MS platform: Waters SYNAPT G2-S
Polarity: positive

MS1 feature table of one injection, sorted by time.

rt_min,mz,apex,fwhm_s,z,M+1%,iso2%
4.90,645.2974,2.2e3,26,-,-,-
4.90,235.0592,1.6e3,30,-,-,-
4.90,465.2493,1.4e3,33,-,-,-
4.90,657.3114,1.4e3,47,-,-,-
4.90,450.0174,1.2e3,21,-,-,-
4.90,570.2621,1.1e3,16,-,-,-
4.96,251.1360,4.4e3,30,-,-,-
4.96,428.2359,1.7e3,35,-,-,-
4.96,525.2599,1.4e3,30,-,-,-
4.96,553.2646,1.1e3,26,-,-,-
4.96,690.3278,1.1e3,42,-,-,-
4.96,567.2708,1.1e3,16,-,-,-
5.02,120.0811,9.5e3,16,-,-,-
5.02,278.0560,4.6e3,21,-,-,-
5.02,273.1179,3.4e3,26,-,-,-
5.02,657.3223,2.2e3,42,-,-,-
5.02,523.2469,2.0e3,51,-,-,-
5.02,535.0832,2.0e3,51,-,-,-
5.02,541.0955,1.7e3,47,-,-,-
5.02,646.3323,1.4e3,30,-,-,-
5.02,213.1231,1.3e3,160,-,-,-
5.02,476.2414,1.2e3,30,-,-,-
5.02,545.2772,1.2e3,46,-,-,-
5.02,211.1442,9.6e2,71,-,-,-
5.10,688.2735,6.9e3,38,-,-,-
5.10,687.2661,4.9e3,30,-,-,-
5.10,423.2559,3.5e3,17,-,-,-
5.10,189.0328,2.4e3,68,-,-,-
5.10,422.0994,2.2e3,51,-,-,-
5.10,668.3036,1.7e3,35,-,-,-
5.10,326.2057,1.4e3,51,-,-,-
5.10,486.2367,1.3e3,25,-,-,-
5.10,445.2361,1.1e3,47,-,-,-
5.10,508.2604,1.0e3,38,-,-,-
5.16,132.1023,5.0e3,14,-,-,-
5.16,350.1005,4.0e3,59,-,-,-
5.16,275.0688,3.7e3,59,-,-,-
5.16,423.2266,1.9e3,30,-,-,-
5.16,490.2583,1.9e3,68,-,-,-
5.16,573.2781,1.8e3,42,-,-,-
5.16,686.7930,1.8e3,30,-,-,-
5.16,577.2664,1.3e3,42,-,-,-
5.16,544.2778,1.3e3,47,-,-,-
5.16,694.2611,1.3e3,26,-,-,-
5.16,458.2536,1.2e3,38,-,-,-
5.16,568.2919,1.1e3,51,-,-,-
5.16,630.3007,1.0e3,21,-,-,-
5.16,436.2154,1.0e3,42,-,-,-
5.16,498.2313,9.7e2,30,-,-,-
5.16,136.9315,7.5e2,30,-,-,-
5.24,453.1422,3.6e3,68,-,-,-
5.24,646.3058,2.3e3,77,-,-,-
5.24,535.0772,1.8e3,42,-,-,-
5.24,626.3049,1.6e3,46,-,-,-
5.24,710.3369,1.6e3,59,-,-,-
5.24,593.2917,1.6e3,25,-,-,-
5.24,563.0785,1.5e3,59,-,-,-
5.24,463.2393,1.5e3,56,-,-,-
5.24,361.1405,1.1e3,35,-,-,-
5.24,102.0133,1.1e3,54,-,-,-
5.31,279.6855,6.7e3,16,2,30,-
5.31,605.2646,3.3e3,26,-,-,-
5.31,721.3149,3.1e3,21,-,-,-
5.31,454.1427,2.2e3,33,-,-,-
5.31,280.0955,1.9e3,225,-,-,-
5.31,528.2512,1.3e3,80,-,-,-
5.31,138.9643,9.7e2,30,-,-,-
5.31,201.1233,9.5e2,26,-,-,-
5.31,703.3217,9.2e2,47,-,-,-
5.39,218.0756,1.5e3,33,-,-,-
5.39,583.2765,1.5e3,63,-,-,-
5.39,491.2525,1.3e3,30,-,-,-
5.39,225.1095,1.3e3,42,-,-,-
5.39,506.2560,1.2e3,54,-,-,-
5.39,702.3217,9.9e2,56,-,-,-
5.39,308.2173,9.9e2,25,-,-,-
5.39,601.2730,9.4e2,38,-,-,-
5.45,658.8339,9.4e3,21,2,86,-
5.45,622.8227,8.1e3,12,-,-,-
5.45,498.2578,4.4e3,30,-,-,-
5.45,144.0813,4.1e3,21,-,-,-
5.45,480.2415,3.7e3,17,-,-,-
5.45,528.7649,3.4e3,12,2,78,-
5.45,487.2535,3.3e3,21,-,-,-
5.45,494.2555,3.3e3,26,1,43,-
5.45,197.1284,3.2e3,33,-,-,-
5.45,553.2533,2.9e3,38,-,-,-
5.45,645.2880,2.4e3,25,-,-,-
5.45,381.2111,2.3e3,21,-,-,-
5.45,628.3060,2.2e3,35,-,-,-
5.45,612.2937,1.8e3,33,-,-,-
5.45,646.2790,1.7e3,43,-,-,-
5.45,383.2280,1.6e3,21,-,-,-
5.45,671.7803,1.2e3,21,2,100,-
5.51,654.3354,7.1e3,12,-,-,-
5.51,560.2448,4.7e3,21,-,-,-
5.51,601.3306,4.0e3,16,-,-,-
5.51,521.2682,2.0e3,33,-,-,-
5.51,427.1913,1.8e3,38,-,-,-
5.51,648.3135,1.5e3,33,-,-,-
5.51,641.2994,1.4e3,35,-,-,-
5.51,519.2544,1.4e3,38,-,-,-
5.51,598.3092,1.4e3,25,-,-,-
5.51,431.2313,1.1e3,56,-,-,-
5.51,674.2944,1.1e3,54,-,-,-
5.51,539.2391,1.1e3,30,-,-,-
5.51,567.2870,1.1e3,26,-,-,-
5.51,687.3156,1.0e3,30,-,-,-
5.51,650.3259,8.8e2,17,-,-,-
5.59,480.7748,6.2e3,26,-,-,-
5.59,246.1229,5.9e3,21,-,-,-
5.59,582.2970,5.1e3,17,-,-,-
5.59,590.0488,2.7e3,21,-,-,-
5.59,615.3074,1.5e3,33,-,-,-
5.59,662.3324,1.4e3,80,-,-,-
5.59,639.3107,1.1e3,33,-,-,-
5.59,611.2975,1.0e3,33,-,-,-
5.59,599.9460,1.0e3,25,-,-,-
5.59,589.3071,1.0e3,30,-,-,-
5.66,511.2650,8.0e3,21,2,66,-
5.66,541.2638,7.9e3,17,1,14,-
5.66,681.3468,3.2e3,17,-,-,-
5.66,540.2752,2.6e3,47,-,-,-
5.66,491.2437,1.9e3,82,-,-,-
5.66,608.9547,1.5e3,17,3,113,-
5.66,550.2734,1.5e3,59,-,-,-
5.66,647.3013,1.4e3,30,-,-,-
5.74,407.2257,4.0e3,33,-,-,-
5.74,468.2786,2.7e3,26,-,-,-
5.74,640.3279,2.1e3,38,-,-,-
5.74,529.2573,1.7e3,22,-,-,-
5.74,451.2332,1.7e3,30,-,-,-
5.74,603.2452,1.5e3,30,-,-,-
5.74,683.2709,1.3e3,35,-,-,-
5.74,438.2344,1.1e3,64,-,-,-
5.74,706.3132,1.1e3,38,-,-,-
5.80,561.2817,2.9e3,25,-,-,-
5.80,586.2837,2.8e3,51,-,-,-
5.80,572.7688,1.9e3,21,-,-,-
5.80,742.3402,1.5e3,38,-,-,-
5.80,413.2639,1.3e3,191,-,-,-
5.80,499.2486,1.1e3,37,-,-,-
5.80,662.3476,1.0e3,43,-,-,-
5.80,599.6113,9.5e2,30,-,-,-
5.88,494.0165,8.2e3,16,-,-,-
5.88,658.3505,7.4e3,12,-,-,-
5.88,494.2647,6.1e3,16,-,-,-
5.88,520.2790,4.9e3,30,-,-,-
5.88,584.2958,2.3e3,64,-,-,-
5.88,431.5301,2.2e3,26,-,-,-
5.88,510.2563,1.9e3,85,-,-,-
5.88,439.5148,1.6e3,17,-,-,-
5.88,624.2962,1.5e3,35,-,-,-
5.88,554.2682,1.3e3,17,-,-,-
5.88,484.2412,1.1e3,38,-,-,-
5.88,663.3255,9.8e2,25,-,-,-
5.94,830.1235,9.8e3,21,1,41,-
5.94,839.0721,9.7e3,17,1,58,-
5.94,307.0793,7.0e3,51,-,-,-
5.94,477.0466,4.8e3,33,-,-,-
5.94,412.2453,4.4e3,17,2,46,-
5.94,420.0388,4.3e3,21,2,31,-
5.94,412.5571,3.7e3,21,-,-,-
5.94,846.0889,3.3e3,21,-,-,-
5.94,423.2354,2.4e3,21,-,-,-
5.94,666.3046,2.2e3,21,-,-,-
5.94,603.6468,1.8e3,25,-,-,-
5.94,575.2935,1.6e3,59,-,-,-
5.94,602.2998,1.6e3,33,-,-,-
5.94,560.2606,1.5e3,37,-,-,-
5.94,584.2760,1.3e3,43,-,-,-
5.94,509.2334,1.1e3,35,-,-,-
5.94,537.2643,1.1e3,35,-,-,-
5.94,536.2811,1.1e3,56,-,-,-
5.94,719.3418,9.8e2,21,-,-,-
5.94,709.3240,9.0e2,42,-,-,-
6.01,594.2514,4.6e3,16,-,-,-
6.01,112.9561,2.5e3,327,-,-,-
6.01,510.2319,2.1e3,30,-,-,-
6.01,625.2975,1.4e3,59,-,-,-
6.01,507.2670,1.4e3,21,-,-,-
6.01,616.3071,1.4e3,56,-,-,-
6.01,553.2846,1.3e3,30,-,-,-
6.01,576.2740,1.3e3,33,-,-,-
6.01,680.2919,1.2e3,26,-,-,-
6.09,471.2209,2.7e3,30,-,-,-
6.09,741.3454,1.6e3,33,-,-,-
6.09,443.2371,1.3e3,42,-,-,-
6.09,483.2515,1.3e3,30,-,-,-
6.09,494.2450,1.2e3,30,-,-,-
6.09,673.3423,8.8e2,35,-,-,-
6.15,684.6733,7.7e3,17,-,-,-
6.15,585.7918,3.3e3,26,2,101,-
6.15,645.3221,2.5e3,26,-,-,-
6.15,514.2581,2.4e3,42,-,-,-
6.15,692.3353,1.6e3,63,-,-,-
6.15,716.3240,1.3e3,30,-,-,-
6.15,575.2769,1.2e3,30,-,-,-
6.15,485.2483,1.2e3,38,-,-,-
6.23,263.1384,7.8e3,51,1,21,-
6.23,541.2630,7.7e3,21,1,23,-
6.23,461.0810,7.7e3,38,-,-,-
6.23,563.2436,2.6e3,38,-,-,-
6.23,471.2293,2.0e3,30,-,-,-
6.23,683.3189,1.8e3,33,-,-,-
6.23,285.1204,1.8e3,42,-,-,-
6.23,519.2505,1.5e3,30,-,-,-
6.23,600.2965,1.1e3,25,-,-,-
6.23,715.3374,1.1e3,38,-,-,-
6.23,574.2683,9.9e2,33,-,-,-
6.23,694.3296,9.1e2,67,-,-,-
6.29,453.0770,5.8e3,21,-,-,-
6.29,591.2728,4.4e3,25,-,-,-
6.29,572.8083,3.3e3,14,2,78,-
6.29,653.3221,2.6e3,26,-,-,-
6.29,707.3249,1.2e3,56,-,-,-
6.29,462.2378,1.2e3,47,-,-,-
6.29,151.9227,1.0e3,38,-,-,-
6.29,552.2763,1.0e3,80,-,-,-
6.29,493.2181,9.6e2,17,-,-,-
6.38,365.2746,8.5e3,26,1,21,-
6.38,525.2663,8.2e3,54,-,-,-
6.38,279.0925,7.7e3,519,-,-,-
6.38,116.0709,4.8e3,59,-,-,-
6.38,303.1081,4.0e3,52,-,-,-
6.38,579.2842,3.5e3,42,3,56,-
6.38,243.1824,2.8e3,16,-,-,-
6.38,630.3086,1.8e3,63,-,-,-
6.38,130.9666,1.8e3,290,-,-,-
6.38,839.3990,1.5e3,51,-,-,-
6.38,676.3326,1.5e3,38,-,-,-
6.38,268.9101,1.1e3,219,-,-,-
6.44,177.1127,6.8e3,12,-,-,-
6.44,365.1559,6.6e3,12,-,-,-
6.44,481.2765,3.7e3,16,-,-,-
6.44,628.3022,1.5e3,42,-,-,-
6.44,536.2610,1.5e3,35,-,-,-
6.44,522.2652,1.5e3,16,-,-,-
6.44,673.3294,1.3e3,30,-,-,-
6.44,674.3252,1.1e3,46,-,-,-
6.44,609.2750,1.0e3,26,-,-,-
6.50,112.1124,9.0e3,30,-,-,-
6.50,789.3780,7.8e3,21,-,-,-
6.50,508.2563,3.0e3,25,-,-,-
6.50,147.0766,2.5e3,72,-,-,-
6.50,520.9319,2.2e3,16,3,133,-
6.50,504.2556,2.0e3,42,-,-,-
6.50,259.1420,2.0e3,25,-,-,-
6.50,639.3056,1.9e3,46,-,-,-
6.50,538.2575,1.5e3,42,-,-,-
6.50,666.3268,1.3e3,21,-,-,-
6.50,191.9401,1.3e3,232,-,-,-
6.50,701.3272,1.2e3,30,-,-,-
6.58,215.1252,5.5e3,30,-,-,-
6.58,578.9555,2.7e3,25,-,-,-
6.58,594.2564,2.6e3,21,-,-,-
6.58,510.2723,1.8e3,33,-,-,-
6.58,490.2505,1.5e3,85,-,-,-
6.58,553.2891,1.4e3,30,-,-,-
6.58,512.7728,1.3e3,30,-,-,-
6.58,476.2418,1.0e3,42,-,-,-
6.64,433.2463,9.5e3,21,-,-,-
6.64,379.2083,2.6e3,33,-,-,-
6.64,508.0075,2.1e3,17,-,-,-
6.64,226.1045,1.9e3,21,-,-,-
6.64,512.2578,1.6e3,26,-,-,-
6.64,565.2598,1.4e3,46,-,-,-
6.64,486.2490,1.4e3,73,-,-,-
6.64,790.3967,1.3e3,38,-,-,-
6.73,593.0572,9.8e3,17,-,-,-
6.73,505.7741,5.8e3,21,2,78,-
6.73,819.3775,5.3e3,25,3,87,-
6.73,788.8834,3.4e3,33,1,37,-
6.73,637.3039,2.9e3,17,-,-,-
6.73,516.7645,2.8e3,21,-,-,-
6.73,507.7583,2.4e3,17,-,-,-
6.73,510.2418,1.9e3,25,-,-,-
6.73,633.3139,1.8e3,47,-,-,-
6.73,500.2491,1.7e3,42,-,-,-
6.73,687.3313,1.6e3,37,-,-,-
6.73,560.2815,1.5e3,119,-,-,-
6.73,593.2773,1.4e3,30,-,-,-
6.73,248.0865,1.4e3,17,-,-,-
6.79,592.8072,8.2e3,21,2,86,-
6.79,527.7584,5.6e3,21,2,59,-
6.79,279.6849,4.0e3,17,-,-,-
6.79,504.2772,3.0e3,21,-,-,-
6.79,646.3226,2.6e3,33,-,-,-
6.79,702.3208,2.1e3,30,-,-,-
6.79,661.3172,2.0e3,63,-,-,-
6.79,642.3027,1.8e3,26,-,-,-
6.79,468.2451,1.8e3,46,-,-,-
6.79,636.3077,1.5e3,33,-,-,-
6.79,643.2992,1.2e3,47,-,-,-
6.79,214.9171,9.7e2,122,-,-,-
6.87,657.3205,2.5e3,21,-,-,-
6.87,631.3245,2.4e3,63,-,-,-
6.87,592.2914,1.6e3,51,-,-,-
6.87,507.2701,1.6e3,26,-,-,-
6.87,819.3901,1.5e3,44,-,-,-
6.87,713.3112,1.5e3,26,-,-,-
6.93,573.2834,5.9e3,26,-,-,-
6.93,789.3883,3.6e3,25,-,-,-
6.93,763.3734,2.9e3,30,-,-,-
6.93,712.3321,2.3e3,39,-,-,-
6.93,616.3174,2.1e3,54,-,-,-
6.93,796.3794,1.8e3,30,-,-,-
6.93,472.2754,1.6e3,38,-,-,-
6.93,818.3919,1.5e3,30,-,-,-
6.93,709.3541,1.4e3,33,-,-,-
6.93,195.9116,1.2e3,166,-,-,-
7.00,681.3444,7.6e3,21,-,-,-
7.00,663.3358,3.5e3,65,-,-,-
7.00,783.3650,2.9e3,39,-,-,-
7.00,791.3715,2.3e3,30,-,-,-
7.00,540.2812,2.2e3,68,-,-,-
7.00,642.3203,2.2e3,34,-,-,-
7.00,551.2968,2.2e3,17,-,-,-
7.00,653.7819,2.0e3,38,-,-,-
7.00,721.3298,1.4e3,47,-,-,-
7.00,494.2549,1.2e3,21,-,-,-
7.08,759.7655,6.6e3,47,-,-,-
7.08,793.5705,4.1e3,39,-,-,-
7.08,736.3505,3.2e3,56,-,-,-
7.08,659.3205,2.6e3,30,-,-,-
7.08,537.2727,2.3e3,65,-,-,-
7.08,526.2742,2.1e3,39,-,-,-
7.08,618.2932,1.8e3,30,-,-,-
7.08,413.2646,1.4e3,60,-,-,-
7.08,688.3328,1.3e3,34,-,-,-
7.08,585.2707,1.2e3,34,-,-,-
7.08,652.3267,1.2e3,34,-,-,-
7.14,742.3492,5.0e3,30,-,-,-
7.14,582.2992,4.4e3,21,-,-,-
7.14,647.3235,3.3e3,47,-,-,-
7.14,621.3195,2.5e3,35,-,-,-
7.14,683.3178,2.3e3,42,-,-,-
7.14,609.2864,2.3e3,44,-,-,-
7.14,573.2994,2.0e3,37,-,-,-
7.14,687.3468,1.7e3,30,-,-,-
7.14,760.1709,1.5e3,26,-,-,-
7.14,568.2902,1.5e3,77,-,-,-
7.14,721.3492,1.4e3,47,-,-,-
7.14,542.2712,1.3e3,51,-,-,-
7.23,615.3449,9.7e3,25,-,-,-
7.23,509.2649,6.5e3,25,-,-,-
7.23,793.5785,4.4e3,51,-,-,-
7.23,667.3346,2.9e3,21,-,-,-
7.23,598.3084,2.4e3,47,-,-,-
7.23,717.3253,2.3e3,34,-,-,-
7.23,735.3645,1.8e3,56,-,-,-
7.23,793.9729,1.8e3,30,-,-,-
7.23,632.2912,1.7e3,30,-,-,-
7.23,346.2217,1.6e3,30,-,-,-
7.23,557.2791,1.5e3,68,-,-,-
7.23,552.2789,1.5e3,30,-,-,-
7.23,743.3399,1.5e3,30,-,-,-
7.23,631.2957,1.4e3,63,-,-,-
7.29,605.3075,1.0e4,17,-,-,-
7.29,793.1769,7.5e3,25,-,-,-
7.29,791.3626,7.1e3,12,-,-,-
7.29,522.2826,6.0e3,21,-,-,-
7.29,517.2648,5.7e3,30,-,-,-
7.29,517.5141,4.6e3,39,-,-,-
7.29,616.9817,3.3e3,34,3,117,-
7.29,832.4113,3.1e3,56,-,-,-
7.29,544.2940,3.1e3,30,-,-,-
7.29,791.5743,2.9e3,30,-,-,-
7.29,632.3240,2.4e3,30,-,-,-
7.29,784.3594,2.2e3,35,-,-,-
7.29,564.2878,2.2e3,30,-,-,-
7.29,678.3436,1.8e3,76,-,-,-
7.29,425.1777,1.8e3,26,-,-,-
7.29,594.2891,1.3e3,56,-,-,-
7.29,515.2575,1.3e3,44,-,-,-
7.37,793.3757,8.0e3,42,-,-,-
7.37,561.2802,6.0e3,25,-,-,-
7.37,585.7923,5.6e3,12,-,-,-
7.37,782.3759,4.3e3,21,-,-,-
7.37,789.3712,4.2e3,16,-,-,-
7.37,793.7756,3.3e3,34,-,-,-
7.37,767.3670,2.7e3,21,-,-,-
7.37,770.3449,2.1e3,42,-,-,-
7.37,648.3125,1.8e3,68,-,-,-
7.43,308.0899,4.8e3,12,-,-,-
7.43,789.5759,2.8e3,16,-,-,-
7.43,723.3540,1.6e3,25,-,-,-
7.49,606.3165,7.3e3,30,-,-,-
7.49,692.9334,5.5e3,21,-,-,-
7.49,494.2628,5.2e3,18,-,-,-
7.49,755.3637,4.9e3,51,-,-,-
7.49,651.3198,4.8e3,26,-,-,-
7.49,658.3495,3.3e3,47,-,-,-
7.49,577.2692,2.8e3,30,-,-,-
7.49,630.8186,2.6e3,60,-,-,-
7.49,623.3047,1.9e3,56,-,-,-
7.49,842.4050,1.5e3,34,-,-,-
7.58,702.3540,1.0e4,14,1,48,-
7.58,707.6463,7.9e3,18,-,-,-
7.58,707.3558,6.5e3,25,-,-,-
